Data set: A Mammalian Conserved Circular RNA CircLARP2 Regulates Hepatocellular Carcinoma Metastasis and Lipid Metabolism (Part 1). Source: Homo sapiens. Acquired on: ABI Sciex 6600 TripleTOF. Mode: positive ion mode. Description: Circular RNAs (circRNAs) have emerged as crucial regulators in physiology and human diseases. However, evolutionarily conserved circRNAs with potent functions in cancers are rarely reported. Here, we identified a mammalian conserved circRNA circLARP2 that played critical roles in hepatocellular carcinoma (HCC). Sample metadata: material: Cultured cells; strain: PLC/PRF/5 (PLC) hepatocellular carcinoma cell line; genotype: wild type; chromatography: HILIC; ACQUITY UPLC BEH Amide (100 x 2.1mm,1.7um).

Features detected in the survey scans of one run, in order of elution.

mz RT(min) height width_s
196.082 3.05 8.6e3 7
349.168 3.05 3.2e3 3
844.606 3.05 3.1e3 5
518.489 3.05 2.4e3 5
130.064 3.06 1.2e4 6
548.365 3.06 1.2e4 3
536.365 3.06 7.2e3 7
538.383 3.06 3.8e3 5
239.139 3.06 2.8e3 4
691.531 3.06 2.8e3 5
174.058 3.06 2.2e3 11
546.350 3.07 1.9e4 5
536.369 3.07 6.4e3 5
385.270 3.07 5.9e3 5
132.101 3.07 2.2e3 18
464.310 3.08 1.4e4 4
238.093 3.08 4.7e3 4
534.353 3.08 2.2e3 6
504.339 3.09 7.3e3 3
542.318 3.09 6.5e3 5
605.056 3.09 4.7e3 5
660.055 3.09 4.2e3 3
607.057 3.09 4.0e3 6
361.271 3.09 4.0e3 5
520.728 3.09 3.9e3 3
504.303 3.09 2.5e3 5
603.059 3.09 2.3e3 9
410.260 3.09 2.3e3 5
149.023 3.09 2.3e3 29
626.324 3.10 4.6e3 3
316.247 3.10 4.4e3 6
320.106 3.10 4.1e3 5
176.072 3.10 3.2e3 7
152.070 3.10 2.7e3 3
510.352 3.11 1.9e4 5
627.528 3.12 1.0e4 11
339.286 3.12 8.0e3 4
518.320 3.12 4.6e3 5
245.093 3.12 4.3e3 6
600.309 3.12 3.3e3 6
305.114 3.12 2.6e3 6
148.038 3.12 2.6e3 10
478.328 3.14 6.2e3 7
570.336 3.14 5.9e3 3
218.090 3.14 3.8e3 5
761.589 3.14 3.7e3 7
494.796 3.14 3.3e3 3
127.097 3.15 5.3e3 3
235.117 3.15 4.8e3 6
492.306 3.15 4.1e3 5
478.322 3.15 3.8e3 7
476.309 3.15 2.5e3 8
217.106 3.16 1.7e4 6
319.131 3.16 4.2e3 5
318.088 3.16 3.0e3 3
156.075 3.16 2.3e3 37
173.079 3.17 6.2e3 6
216.096 3.17 6.0e3 12
220.103 3.17 4.3e3 8
504.303 3.17 3.4e3 4
84.055 3.17 2.3e3 12
150.057 3.18 8.7e3 4
296.148 3.18 4.1e3 4
112.049 3.18 3.3e3 8
279.168 3.18 2.5e3 4
430.226 3.18 2.5e3 10
216.069 3.18 2.4e3 10
502.287 3.19 1.3e4 5
120.079 3.19 1.2e4 4
388.224 3.19 1.2e4 4
323.106 3.19 5.4e3 4
208.132 3.19 2.2e3 8
411.354 3.20 5.9e3 7
632.397 3.22 4.8e3 4
493.371 3.24 9.2e3 4
247.143 3.24 3.3e3 4
222.114 3.24 3.0e3 11
259.102 3.24 2.8e3 9
653.545 3.25 1.7e4 5
649.514 3.25 8.5e3 4
655.558 3.25 6.7e3 4
836.537 3.25 5.8e3 9
639.527 3.25 4.6e3 4
320.101 3.25 2.7e3 6
623.502 3.26 1.1e4 5
909.539 3.26 8.9e3 3
341.303 3.26 8.9e3 5
454.288 3.26 7.9e3 5
925.511 3.26 6.0e3 4
491.358 3.26 5.9e3 4
641.543 3.26 5.6e3 5
904.584 3.26 5.5e3 3
907.523 3.26 4.9e3 3
361.270 3.26 4.5e3 4
887.558 3.26 4.4e3 3
902.571 3.26 3.4e3 3
657.576 3.26 3.3e3 5
923.496 3.26 3.0e3 3
385.336 3.26 3.0e3 6
583.317 3.26 2.4e3 4
369.140 3.26 2.3e3 3
615.530 3.27 1.5e4 5
613.513 3.27 1.3e4 4
623.496 3.27 1.1e4 6
158.154 3.27 8.8e3 5
339.286 3.27 7.7e3 7
643.560 3.27 5.0e3 4
452.273 3.27 3.7e3 4
885.544 3.27 3.5e3 5
385.341 3.27 3.1e3 6
760.578 3.27 2.4e3 14
617.546 3.29 7.4e3 5
632.561 3.29 7.2e3 6
291.100 3.29 4.8e3 5
597.482 3.29 4.0e3 5
313.273 3.29 3.4e3 6
837.541 3.29 3.3e3 9
598.412 3.29 2.8e3 3
296.132 3.29 2.4e3 7
281.112 3.29 2.3e3 5
344.252 3.29 2.3e3 5
587.500 3.30 2.9e3 4
465.342 3.31 3.3e3 4
788.538 3.31 2.9e3 12
440.201 3.31 2.8e3 6
573.482 3.31 2.8e3 5
901.513 3.31 2.3e3 4
589.515 3.32 9.9e3 4
388.226 3.32 8.2e3 6
279.165 3.32 2.4e3 9
120.080 3.33 1.6e4 4
400.278 3.33 8.1e3 3
166.085 3.33 7.9e3 4
208.095 3.33 6.4e3 5
107.048 3.33 5.9e3 4
162.090 3.33 5.3e3 4
762.521 3.33 4.1e3 12
734.489 3.33 2.3e3 8
204.122 3.35 1.3e4 5
186.111 3.35 4.1e3 5
86.096 3.35 2.5e3 5
549.483 3.36 1.3e4 5
189.086 3.36 1.2e4 7
231.112 3.36 7.8e3 4
259.106 3.36 6.1e3 5
509.367 3.36 4.3e3 4
174.076 3.36 3.3e3 8
547.467 3.36 2.4e3 4
160.075 3.37 6.8e3 3
229.028 3.37 3.4e3 4
570.371 3.38 4.7e3 4
512.329 3.38 4.2e3 5
170.116 3.40 1.4e4 5
142.122 3.40 4.5e3 5
352.128 3.40 3.3e3 4
234.097 3.41 3.5e3 7
216.067 3.41 2.5e3 6
152.105 3.41 2.4e3 5
497.238 3.42 2.3e3 4
277.084 3.44 4.1e3 5
194.082 3.45 4.8e3 5
91.053 3.45 2.5e3 4
291.101 3.45 2.5e3 6
187.086 3.46 8.6e3 4
132.079 3.46 8.6e3 3
146.059 3.46 8.5e3 4
170.059 3.46 6.8e3 3
118.064 3.46 6.8e3 4
144.080 3.46 4.2e3 4
117.056 3.46 3.8e3 4
115.054 3.46 2.9e3 4
211.085 3.46 2.6e3 4
142.063 3.46 2.2e3 4
269.086 3.47 8.4e3 11
377.143 3.48 1.4e4 5
138.048 3.48 7.1e3 11
711.065 3.48 5.0e3 15
715.059 3.48 4.8e3 15
491.248 3.48 4.5e3 3
119.035 3.48 2.6e3 11
297.088 3.50 2.2e3 5
103.791 3.51 7.1e3 3
60.080 3.51 7.0e3 3
245.186 3.51 4.7e3 5
611.050 3.51 3.4e3 3
190.124 3.51 3.4e3 3
444.053 3.51 3.0e3 15
739.566 3.51 2.9e3 12
447.052 3.51 2.5e3 10
556.049 3.51 2.4e3 14
148.113 3.52 1.5e4 3
226.089 3.52 9.6e3 6
202.053 3.52 7.7e3 5
380.171 3.52 4.5e3 4
147.117 3.52 3.9e3 3
204.068 3.52 3.2e3 3
225.093 3.52 3.0e3 4
576.333 3.52 2.3e3 5
153.039 3.52 2.3e3 5
222.077 3.53 7.6e3 4
